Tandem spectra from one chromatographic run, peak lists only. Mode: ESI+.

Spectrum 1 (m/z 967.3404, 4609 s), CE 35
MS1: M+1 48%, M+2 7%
> 583.2220 626
> 622.4118 598
> 672.3196 626
> 688.6736 527
> 755.2748 626
> 767.5919 480
> 786.4703 999
> 796.3875 674
> 819.5473 574
> 847.0784 475
> 869.2715 627
> 906.8423 877
> 934.4185 577
> 948.7243 428

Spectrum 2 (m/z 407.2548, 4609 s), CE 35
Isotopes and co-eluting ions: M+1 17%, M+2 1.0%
> 264.2807 37
> 296.2026 28
> 347.3406 139
> 362.3405 535
> 375.3143 61
> 379.2899 999
> 389.2516 38
> 390.3638 118

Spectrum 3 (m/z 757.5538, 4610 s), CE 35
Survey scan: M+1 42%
> 479.4513 235
> 485.3762 259
> 497.4304 702
> 499.7586 204
> 501.4687 999
> 611.6170 467
> 638.5638 278
> 657.6808 439
> 658.6354 217
> 696.8385 220
> 715.8284 524
> 726.4016 231
> 739.0950 260
> 740.4909 245

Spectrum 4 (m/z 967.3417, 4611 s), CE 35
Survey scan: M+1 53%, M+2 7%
> 596.3051 539
> 611.2266 444
> 658.7759 397
> 714.5562 535
> 782.6725 536
> 803.3304 536
> 805.4355 350
> 814.3129 999
> 833.3486 675
> 836.9548 820
> 921.2831 767
> 937.1590 489

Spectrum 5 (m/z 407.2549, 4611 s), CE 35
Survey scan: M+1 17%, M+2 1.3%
> 264.2060 34
> 296.2314 26
> 347.2425 123
> 362.3405 497
> 375.2696 55
> 379.2436 999
> 389.3781 30
> 390.2447 121

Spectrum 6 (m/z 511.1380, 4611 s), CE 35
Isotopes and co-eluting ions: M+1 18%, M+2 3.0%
> 257.1800 90
> 337.3392 83
> 343.2548 57
> 381.1653 67
> 411.2003 999
> 437.3554 151
> 441.7639 112
> 449.3135 67
> 451.3172 97
> 479.3962 57
> 481.4063 74
> 483.1978 97
> 492.3952 166
> 493.2484 222

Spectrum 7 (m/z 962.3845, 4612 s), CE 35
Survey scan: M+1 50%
> 482.2636 324
> 520.4778 428
> 554.2852 999
> 649.3563 356
> 671.8262 568
> 741.4291 473
> 808.7112 499
> 814.9765 390
> 830.4471 289
> 833.1632 709
> 842.1382 390
> 883.0300 289
> 930.5007 585
> 943.4924 608

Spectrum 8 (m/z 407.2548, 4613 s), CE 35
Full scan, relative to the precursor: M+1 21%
> 264.1418 28
> 296.2369 28
> 347.2874 130
> 362.3612 542
> 375.2552 56
> 379.2740 999
> 390.3847 105

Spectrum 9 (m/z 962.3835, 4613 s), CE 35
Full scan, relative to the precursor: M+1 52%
> 554.5222 999
> 649.4249 320
> 652.7006 360
> 722.2450 958
> 758.4993 487
> 768.3002 318
> 838.2925 612
> 842.2098 831
> 843.2026 403
> 853.9067 790
> 862.0140 362
> 930.9073 445
> 944.6406 443

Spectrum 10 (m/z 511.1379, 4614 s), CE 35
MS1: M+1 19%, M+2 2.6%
> 150.9637 66
> 249.0994 102
> 301.2485 105
> 332.1326 110
> 373.1062 66
> 411.0897 999
> 413.3347 55
> 416.9183 69
> 452.4427 108
> 454.5297 44
> 467.1041 78
> 479.3315 106
> 492.3398 384
> 493.2437 248

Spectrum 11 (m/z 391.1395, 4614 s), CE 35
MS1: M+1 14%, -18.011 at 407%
> 148.9550 290
> 182.9698 110
> 205.1389 84
> 279.1837 63
> 341.2529 999
> 342.3691 217
> 344.2778 68
> 355.3593 59
> 359.4391 99
> 362.3599 369
> 363.3114 134
> 372.3646 741
> 373.1917 842
> 374.2934 139

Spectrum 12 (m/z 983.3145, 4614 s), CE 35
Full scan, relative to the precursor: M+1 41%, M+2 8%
> 461.3543 489
> 674.3519 381
> 690.5875 381
> 792.7056 425
> 858.5229 309
> 902.3182 632
> 938.4242 319
> 946.7209 237
> 951.2552 431
> 962.0752 999
> 964.8157 524
> 965.6136 938

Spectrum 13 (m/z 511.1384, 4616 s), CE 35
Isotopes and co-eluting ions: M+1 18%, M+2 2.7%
> 192.1664 52
> 205.1271 155
> 236.0357 49
> 300.9345 154
> 371.7799 72
> 385.3983 64
> 395.2431 64
> 397.2527 90
> 411.1989 999
> 437.3776 72
> 446.3693 101
> 481.0541 217
> 492.5583 242
> 493.4314 83

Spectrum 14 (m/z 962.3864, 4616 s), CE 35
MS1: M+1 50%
> 293.1935 129
> 554.3467 999
> 569.8459 183
> 749.9305 142
> 781.2766 357
> 794.7947 131
> 841.5361 391
> 842.3749 155
> 881.2939 141
> 887.4002 288
> 889.9714 203
> 896.0923 563
> 897.5776 392
> 911.9432 168

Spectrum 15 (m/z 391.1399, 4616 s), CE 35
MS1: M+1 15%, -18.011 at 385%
> 148.8859 391
> 182.8395 105
> 278.8593 107
> 330.2733 370
> 331.3030 114
> 341.2360 999
> 342.2155 231
> 344.1489 123
> 346.4108 94
> 359.3056 187
> 362.2901 510
> 363.2263 231
> 372.2441 461
> 373.2251 693

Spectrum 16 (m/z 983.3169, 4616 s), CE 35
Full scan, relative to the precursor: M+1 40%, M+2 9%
> 276.1697 240
> 450.3900 677
> 518.1609 195
> 654.8179 448
> 740.3377 263
> 777.4501 217
> 794.3246 307
> 845.0973 427
> 881.5959 218
> 947.4354 264
> 952.1255 330
> 964.8086 156
> 965.6792 999

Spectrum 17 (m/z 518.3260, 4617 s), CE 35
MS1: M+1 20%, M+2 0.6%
> 184.0712 311
> 499.4261 30
> 500.3807 999

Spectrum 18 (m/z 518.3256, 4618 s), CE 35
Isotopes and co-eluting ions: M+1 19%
> 183.9683 287
> 500.3893 999

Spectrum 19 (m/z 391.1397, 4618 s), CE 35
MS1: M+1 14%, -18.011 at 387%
> 149.0446 407
> 274.2986 92
> 278.9699 191
> 330.3957 253
> 341.3434 999
> 342.3552 87
> 344.3418 200
> 358.2632 82
> 359.2268 212
> 362.3451 522
> 363.2995 263
> 372.3552 736
> 373.3418 519
> 381.7177 229

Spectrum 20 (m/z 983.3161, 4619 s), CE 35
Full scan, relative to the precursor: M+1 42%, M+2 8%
> 445.6512 339
> 472.2684 383
> 656.5015 646
> 863.5637 515
> 938.5957 428
> 947.6885 471
> 950.0996 973
> 961.8910 919
> 964.4520 427
> 965.1104 296
> 966.1609 999

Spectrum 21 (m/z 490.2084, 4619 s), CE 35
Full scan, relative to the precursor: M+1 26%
> 182.9286 194
> 229.2536 136
> 287.0300 288
> 311.0910 341
> 373.3093 250
> 374.0886 364
> 381.1763 136
> 403.1139 134
> 426.7886 141
> 445.1067 548
> 455.4622 139
> 472.5087 584
> 473.2513 999
> 482.0978 318

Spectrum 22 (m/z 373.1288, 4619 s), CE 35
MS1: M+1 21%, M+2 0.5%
> 133.0629 126
> 161.1227 183
> 164.9944 303
> 166.0237 304
> 182.9860 327
> 184.0328 264
> 187.2305 512
> 188.1099 470
> 205.0479 591
> 206.0803 999
> 234.1501 185
> 341.3491 236
> 355.3204 221
> 356.3176 781

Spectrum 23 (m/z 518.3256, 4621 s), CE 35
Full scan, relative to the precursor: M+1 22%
> 184.0722 295
> 500.4227 999

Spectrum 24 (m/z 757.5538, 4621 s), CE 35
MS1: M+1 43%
> 249.0015 152
> 299.1153 153
> 400.1197 119
> 444.2297 117
> 497.2479 470
> 501.5211 438
> 517.3328 180
> 623.5872 106
> 628.5805 209
> 629.5739 107
> 684.5378 148
> 739.6736 344
> 740.5656 999
> 749.5095 113

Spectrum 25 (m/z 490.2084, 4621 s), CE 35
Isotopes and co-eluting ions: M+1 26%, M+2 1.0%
> 214.0286 164
> 237.2226 197
> 325.1719 182
> 331.3137 164
> 373.8776 430
> 378.1288 174
> 409.5026 330
> 417.8849 209
> 427.2135 174
> 445.3064 882
> 462.3836 999
> 472.5197 283
> 473.2270 290
> 482.2771 198

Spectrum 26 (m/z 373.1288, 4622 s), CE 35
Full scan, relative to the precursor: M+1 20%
> 161.0145 159
> 161.9944 159
> 165.0720 502
> 166.0588 305
> 183.0210 473
> 183.9983 224
> 187.0205 459
> 188.0890 547
> 205.0016 758
> 206.1102 966
> 234.1796 209
> 341.2670 217
> 356.2857 999
> 357.4148 272

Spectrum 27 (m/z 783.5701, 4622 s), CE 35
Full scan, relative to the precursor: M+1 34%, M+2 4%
> 458.2979 363
> 495.1293 431
> 496.1864 365
> 503.5798 539
> 642.6262 630
> 676.3790 652
> 689.7639 358
> 697.9692 539
> 700.6891 386
> 708.2863 539
> 723.5600 403
> 739.8766 357
> 751.8708 999
> 765.1329 850

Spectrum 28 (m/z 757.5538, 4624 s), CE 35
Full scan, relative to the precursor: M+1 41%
> 421.2231 407
> 479.3659 999
> 497.3270 795
> 501.4589 669
> 540.4178 515
> 548.2393 413
> 593.2385 413
> 600.1896 705
> 602.8043 624
> 613.3566 469
> 630.6320 824
> 714.3328 540
> 739.7595 607
> 740.7171 816

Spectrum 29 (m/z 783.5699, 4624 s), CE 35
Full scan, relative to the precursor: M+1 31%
> 465.3057 223
> 503.8374 340
> 521.4241 220
> 542.2892 192
> 575.4706 261
> 592.1618 234
> 604.2440 192
> 611.9713 191
> 644.1360 303
> 709.0825 183
> 711.6451 344
> 722.2770 205
> 742.8535 234
> 765.2894 999

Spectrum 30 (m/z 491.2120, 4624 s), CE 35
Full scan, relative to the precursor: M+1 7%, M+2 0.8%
> 267.0511 429
> 325.6605 259
> 373.1101 798
> 374.1978 387
> 383.3991 553
> 392.3775 472
> 444.7475 207
> 445.5078 999
> 446.7673 210
> 449.3781 301
> 462.7493 307
> 469.3092 407
> 472.2880 487
> 473.7400 341

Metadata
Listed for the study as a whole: Petroselinum crispum, blank sample
MS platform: LTQ-FT (Thermo Fisher Scientific)
Sample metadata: treatment: cultivation shelf grown, 34S labeled; tissue: root; cultivar: Paramount; organism: Petroselinum crispum
Dataset: LC-MS analysis of parsley
